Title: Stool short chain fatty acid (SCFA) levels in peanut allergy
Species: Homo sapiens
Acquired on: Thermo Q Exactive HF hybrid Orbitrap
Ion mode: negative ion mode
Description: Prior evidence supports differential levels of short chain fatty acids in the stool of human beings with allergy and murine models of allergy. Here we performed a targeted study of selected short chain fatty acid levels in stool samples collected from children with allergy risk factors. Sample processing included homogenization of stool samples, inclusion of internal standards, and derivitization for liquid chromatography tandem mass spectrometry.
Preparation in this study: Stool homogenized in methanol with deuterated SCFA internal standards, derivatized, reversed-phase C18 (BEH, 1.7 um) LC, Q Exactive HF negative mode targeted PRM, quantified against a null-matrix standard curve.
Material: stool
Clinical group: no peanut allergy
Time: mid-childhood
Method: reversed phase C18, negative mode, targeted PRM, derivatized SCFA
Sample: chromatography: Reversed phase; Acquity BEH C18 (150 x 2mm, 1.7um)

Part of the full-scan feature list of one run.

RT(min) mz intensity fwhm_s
6.38 214.9526 6.4e3 2
6.38 460.8564 6.4e3 7
6.38 251.9014 6.1e3 3
6.38 241.0686 1.2e4 17
6.38 306.8583 6.2e3 1
6.38 173.0444 6.0e3 4
6.38 317.9215 6.0e3 3
6.39 385.9385 7.3e3 34
6.39 180.9301 8.5e3 2
6.40 241.1076 8.5e3 35
6.40 417.9246 6.5e3 4
6.40 158.8917 5.8e3 9
6.40 371.1530 6.6e3 19
6.40 168.9474 6.6e3 2
6.40 333.8770 6.5e3 6
6.40 172.8668 6.3e3 18
6.40 306.8771 5.9e3 2
6.41 174.9960 1.8e4 7
6.41 365.8884 1.0e4 12
6.41 299.0954 7.7e3 27
6.41 366.9301 7.6e3 30
6.41 464.8685 7.5e3 12
6.41 222.9187 7.4e3 22
6.41 217.0710 7.1e3 12
6.41 199.0015 6.7e3 8
6.41 186.9112 6.6e3 3
6.41 390.8914 6.4e3 3
6.41 386.8617 5.9e3 4
6.41 231.1232 1.0e4 29
6.41 322.8926 7.5e3 9
6.41 200.9972 6.8e3 4
6.41 156.0654 6.7e3 2
6.41 187.9104 6.5e3 4
6.41 352.9116 6.2e3 10
6.41 287.1133 5.8e3 6
6.42 167.8355 1.1e4 61
6.42 325.1289 6.4e3 3
6.42 373.1322 6.2e3 2
6.42 301.9052 6.0e3 6
6.42 181.0152 1.1e4 7
6.42 237.8970 8.1e3 28
6.42 259.8157 6.9e3 11
6.42 172.8292 6.5e3 9
6.42 213.0372 6.0e3 2
6.42 453.8667 5.9e3 2
6.43 175.0601 8.1e3 38
6.43 368.9188 7.0e3 8
6.43 318.9516 6.7e3 14
6.43 196.9209 6.5e3 4
6.43 168.9473 5.8e3 3
6.43 201.1123 8.0e3 16
6.43 357.1374 6.7e3 7
6.43 185.9151 6.2e3 2
6.44 152.8825 6.1e3 3
6.44 242.8743 7.3e3 6
6.44 373.9046 6.1e3 10
6.45 284.9156 6.0e3 2
6.45 213.8724 5.9e3 3
6.45 292.0572 9.9e3 3
6.45 307.0618 8.5e3 18
6.45 154.0133 5.9e3 2
6.46 215.0090 2.2e4 1
6.46 199.0967 2.1e4 53
6.46 430.9278 7.0e3 12
6.46 286.0832 7.0e3 10
6.47 174.9134 1.7e4 7
6.47 299.1132 9.5e3 35
6.47 315.8770 6.7e3 8
6.47 244.9848 6.5e3 5
6.47 235.8604 7.7e3 6
6.47 173.0445 7.3e3 7
6.47 356.9403 6.2e3 2
6.47 168.9476 6.1e3 3
6.47 390.8915 5.9e3 3
6.47 264.0622 1.1e4 4
6.47 212.8861 7.1e3 19
6.47 192.9701 6.2e3 5
6.47 259.1183 6.1e3 8
6.48 384.8745 6.7e3 10
6.48 196.9210 6.5e3 3
6.48 164.0454 6.3e3 9
6.49 269.0486 7.4e3 7
6.49 287.9053 6.3e3 8
6.49 259.0132 6.7e3 5
6.50 462.8785 7.2e3 7
6.50 187.9104 6.6e3 3
6.50 317.9216 6.6e3 16
6.50 154.0134 6.4e3 12
6.50 259.8158 5.8e3 3
6.51 319.8887 8.5e3 65
6.51 250.9151 6.8e3 2
6.51 464.8779 6.1e3 4
6.51 287.1133 5.9e3 3
6.51 160.9142 1.6e4 6
6.51 181.0155 1.1e4 6
6.51 155.8729 6.8e3 3
6.51 352.8729 6.8e3 5
6.52 237.9555 7.6e3 48
6.52 313.8801 6.9e3 19
6.52 159.1015 6.5e3 5
6.52 190.9463 6.5e3 7
6.52 213.0372 6.0e3 5
6.52 452.8714 7.4e3 7
6.52 417.9246 6.8e3 8
6.52 373.1322 6.3e3 2
6.52 321.9421 6.2e3 4
6.52 168.9475 6.1e3 2
6.53 432.8647 7.0e3 20
6.53 219.9494 6.4e3 2
6.53 268.9203 6.2e3 9
6.53 174.9961 1.8e4 6
6.53 206.0563 1.1e4 3
6.53 324.9421 8.9e3 30
6.53 247.8896 8.6e3 53
6.53 235.9899 7.7e3 6
6.53 426.8478 7.3e3 17
6.53 274.9599 6.8e3 25
6.54 273.1340 9.6e3 65
6.54 242.8749 7.5e3 2
6.54 424.9111 7.5e3 9
6.54 323.9000 6.9e3 11
6.54 158.8917 6.8e3 13
6.54 204.9659 6.4e3 6
6.54 196.8938 5.9e3 4
6.54 247.0218 5.9e3 1
6.55 179.0339 1.6e4 4
6.55 307.8556 7.2e3 6
6.55 267.9233 6.0e3 3
6.55 187.8878 6.0e3 4
6.55 259.0132 5.9e3 3
6.56 168.9476 9.0e3 2
6.56 183.9136 8.5e3 10
6.56 200.9971 6.2e3 7
6.57 174.9139 1.7e4 4
6.57 235.8618 7.5e3 8
6.57 387.1480 6.9e3 7
6.57 301.1289 6.6e3 14
6.57 233.9175 6.6e3 3
6.57 306.8582 6.4e3 8
6.57 191.9309 6.1e3 2
6.57 398.8861 6.0e3 3
6.57 207.9752 6.1e3 5
6.57 185.9151 6.0e3 4
6.57 312.8752 5.9e3 3
6.58 358.8605 1.3e4 69
6.58 400.9089 1.1e4 35
6.58 220.9232 6.2e3 5
6.59 155.8730 7.5e3 4
6.59 180.9293 1.1e4 7
6.59 192.9701 7.3e3 5
6.59 215.0666 6.8e3 6
6.59 259.9089 6.6e3 14
6.59 159.1015 5.9e3 11
6.60 200.0095 6.7e3 7
6.60 176.8831 5.9e3 9
6.60 219.9494 7.0e3 3
6.60 245.8926 6.8e3 5
6.61 337.1151 1.5e4 3
6.61 373.9047 6.7e3 10
6.61 196.8938 5.9e3 2
6.61 160.9141 1.7e4 3
6.61 269.0849 9.6e3 27
6.61 183.9135 7.3e3 6
6.61 229.0712 6.3e3 4
6.61 239.0919 5.9e3 7
6.62 318.9517 6.6e3 2
6.62 280.0935 1.3e4 4
6.62 373.1323 7.6e3 12
6.62 343.8932 6.8e3 6
6.62 152.9242 6.1e3 8
6.63 267.9234 6.2e3 4
6.64 299.9341 1.9e4 3
6.64 174.9963 1.7e4 5
6.64 268.9203 6.9e3 2
6.64 274.9599 6.7e3 6
6.64 315.1447 6.3e3 7
6.64 356.9404 6.1e3 7
6.64 289.9054 1.5e4 3
6.64 291.9024 9.9e3 3
6.64 166.0134 7.4e3 6
6.64 270.9482 7.0e3 4
6.64 272.9734 7.0e3 1
6.64 462.8786 6.2e3 13
6.64 433.8363 5.9e3 4
6.65 160.9142 1.5e4 5
6.65 255.0102 1.4e4 3
6.65 245.0556 6.7e3 3
6.65 315.8771 6.1e3 6
6.65 315.0905 1.9e4 17
6.65 277.0665 1.3e4 18
6.65 377.9503 1.1e4 3
6.65 247.9628 8.3e3 3
6.65 242.8743 7.5e3 4
6.65 219.9494 7.1e3 4
6.65 306.8583 6.0e3 2
6.66 281.0096 1.4e4 4
6.66 326.8792 6.5e3 6
6.66 196.8938 6.2e3 6
6.66 271.1184 1.4e4 23
6.66 152.8825 6.1e3 4
6.66 307.9222 6.0e3 7
6.67 387.1481 7.8e3 14
6.67 352.8727 7.1e3 2
6.67 209.9182 6.8e3 9
6.67 168.9477 6.8e3 5
6.67 219.8447 6.0e3 3
6.67 264.9281 8.6e3 13
6.67 187.8878 7.8e3 2
6.68 384.8746 6.4e3 2
6.68 176.8996 7.4e3 12
6.69 282.9493 7.3e3 9
6.69 174.0842 6.4e3 3
6.69 234.0515 1.7e4 3
6.70 155.1429 8.3e3 24
6.70 265.9101 6.7e3 20
6.70 215.0666 6.5e3 5
6.71 180.9291 1.1e4 8
6.71 238.0464 9.2e3 3
6.71 402.1293 1.6e4 2
6.71 410.1612 1.4e4 2
6.71 249.0314 8.0e3 5
6.72 430.9278 6.5e3 6
6.72 259.1183 6.6e3 12
6.72 268.9203 6.2e3 8
6.72 204.9658 5.9e3 1
6.73 411.8931 9.4e3 32
6.73 152.9242 6.4e3 4
6.73 323.8999 5.9e3 8
6.73 267.9234 5.8e3 6
6.73 160.9138 1.7e4 1
6.74 213.0373 6.1e3 5
6.74 163.9402 6.0e3 2
6.74 174.9965 1.8e4 6
6.74 333.8770 6.3e3 2
6.74 168.9477 6.1e3 5
6.74 315.1446 6.0e3 3
6.74 235.9904 8.8e3 15
6.74 201.1123 7.1e3 16
6.74 242.8740 7.0e3 2
6.74 192.9701 6.1e3 5
6.75 160.9141 1.5e4 2
6.75 174.0843 6.8e3 7
6.75 172.0686 6.6e3 7
6.75 312.8752 6.3e3 3
6.75 198.9218 8.2e3 25
6.75 185.9151 6.3e3 13
6.75 197.8070 6.0e3 12
6.76 209.0117 7.9e3 36
6.76 231.0868 2.2e4 36
6.76 249.0311 9.2e3 4
6.77 220.9232 6.0e3 3
6.77 269.0486 5.9e3 3
6.78 154.0134 1.1e4 5
6.78 366.9304 6.1e3 3
6.78 317.9216 6.5e3 5
6.78 259.0133 6.0e3 13
6.79 160.9139 1.4e4 2
6.79 196.9210 7.4e3 20
6.79 297.0951 6.2e3 5
6.79 356.9404 8.0e3 4
6.79 244.9391 5.9e3 4
6.79 165.8932 1.2e4 64
6.79 212.8861 7.2e3 10
6.79 198.9218 6.2e3 2
6.80 327.1268 1.7e4 19
6.80 266.9941 8.2e3 14
6.80 159.1015 7.3e3 4
6.80 432.8647 7.2e3 11
6.80 387.8758 7.0e3 2
6.80 215.0666 6.5e3 3
6.80 393.8934 6.2e3 3
6.80 384.8745 6.2e3 2
6.80 350.9232 8.2e3 24
6.80 164.0454 7.2e3 20
6.80 444.8906 6.1e3 3
6.81 342.9470 1.1e4 66
6.81 307.8556 6.1e3 4
6.81 251.0895 8.6e3 7
6.81 322.8925 7.9e3 3
6.81 155.8729 6.9e3 7
6.81 245.8925 6.8e3 7
6.81 373.9045 6.3e3 3
6.82 257.0849 5.9e3 2
6.82 323.9088 2.1e4 68
6.82 462.8787 8.0e3 5
6.82 168.9479 7.0e3 5
6.82 168.8352 6.1e3 6
6.82 166.0134 8.7e3 5
6.83 261.8505 1.0e4 30
6.83 199.0016 7.2e3 3
6.84 286.9078 9.9e3 11
6.84 235.8612 8.1e3 14
6.84 279.9542 7.9e3 44
6.84 241.1076 7.9e3 26
6.84 158.8917 6.5e3 3
6.84 263.8889 6.3e3 1
6.85 174.9133 1.9e4 12
6.85 246.8859 1.4e4 68
6.85 176.8162 1.2e4 5
6.85 314.8734 9.6e3 25
6.85 247.8897 8.1e3 6
6.85 343.8931 7.5e3 13
6.85 218.8733 7.4e3 2
6.85 174.9973 1.1e4 2
6.85 176.8831 6.7e3 4
6.85 315.1447 6.1e3 4
6.86 160.9141 1.9e4 5
6.86 365.8884 1.2e4 12
6.86 357.1374 9.4e3 16
6.86 183.9135 8.9e3 10
6.86 234.1574 8.3e3 62
6.86 190.9463 7.0e3 13
6.86 274.9599 6.8e3 8
6.86 286.9694 1.4e4 13
6.86 352.8729 7.1e3 9
6.86 181.0165 6.9e3 3
6.86 428.8445 6.1e3 3
6.87 313.9896 1.7e4 6
6.87 297.0949 9.9e3 4
6.87 187.9409 9.2e3 3
6.87 385.8794 1.2e4 12
6.87 160.8915 9.8e3 66
6.87 249.9181 9.0e3 6
6.88 356.9235 2.2e4 6
6.88 482.1269 1.8e4 4
6.88 312.0840 1.6e4 4
6.88 298.1558 1.2e4 2
6.88 254.9052 8.7e3 66
6.88 171.1016 1.3e4 12
6.88 162.0185 1.3e4 22
6.88 288.9142 1.2e4 9
6.88 201.0759 1.1e4 6
6.88 368.9187 9.0e3 6
6.88 325.1114 8.2e3 3
6.89 305.0001 2.3e4 5
6.89 389.0239 2.3e4 4
6.89 160.9142 2.2e4 2
6.89 293.0300 2.1e4 6
6.89 317.0242 1.8e4 4
6.89 251.1475 1.5e4 6
6.89 424.0182 1.5e4 3
6.89 390.9008 1.4e4 6
6.89 314.9235 1.3e4 5
6.89 308.9115 1.3e4 2
6.89 480.1264 1.1e4 2
6.89 464.8687 8.0e3 3
6.89 311.0022 2.4e4 4
6.89 494.0009 2.2e4 5
6.89 349.9942 1.7e4 5
6.89 272.8984 1.5e4 11
6.89 289.1197 1.5e4 4
6.89 330.1457 1.2e4 7
6.89 484.1222 9.3e3 4
6.90 252.0743 2.3e4 4
6.90 153.0515 2.3e4 4
6.90 469.9123 1.6e4 5
6.90 251.0060 1.3e4 4
6.91 359.0291 2.0e4 3
6.91 295.0277 1.7e4 6
6.91 313.0002 1.3e4 4
6.91 301.1197 8.6e3 3
6.91 282.0945 2.4e4 4
6.91 384.8840 1.9e4 4
6.91 282.9359 1.4e4 6
6.91 349.0785 1.2e4 5
6.91 180.9289 1.1e4 23
6.92 277.0962 2.3e4 4
6.92 159.9798 2.0e4 4
6.92 244.9473 1.8e4 2
6.92 331.0394 1.7e4 4
6.92 285.0507 1.5e4 18
6.92 365.8884 1.4e4 8
6.92 168.9477 1.1e4 9
6.92 162.0185 1.2e4 9
6.92 192.0656 1.5e4 17
6.92 277.0664 1.4e4 4
6.92 170.9843 1.3e4 7
6.93 342.9470 1.5e4 3
6.93 320.8857 1.1e4 7
6.93 218.9336 1.1e4 44
6.93 156.9146 1.0e4 31
6.93 288.9142 7.4e3 6
6.94 339.9079 1.7e4 5
6.94 269.1028 1.6e4 28
6.94 352.9947 1.6e4 5
6.94 216.9181 1.4e4 22
6.94 224.9120 1.2e4 10
6.94 460.1575 1.2e4 2
6.94 248.8865 1.1e4 20
6.94 200.9396 1.1e4 7
6.94 312.9348 9.8e3 21
6.94 183.0264 7.9e3 17
6.94 174.9957 1.9e4 12
6.94 307.8900 1.5e4 4
6.94 197.0809 1.4e4 8
6.94 342.9659 1.4e4 3
6.94 185.0057 1.3e4 28
6.94 224.9207 1.2e4 66
6.94 186.9382 1.2e4 23
6.94 162.8923 1.1e4 47
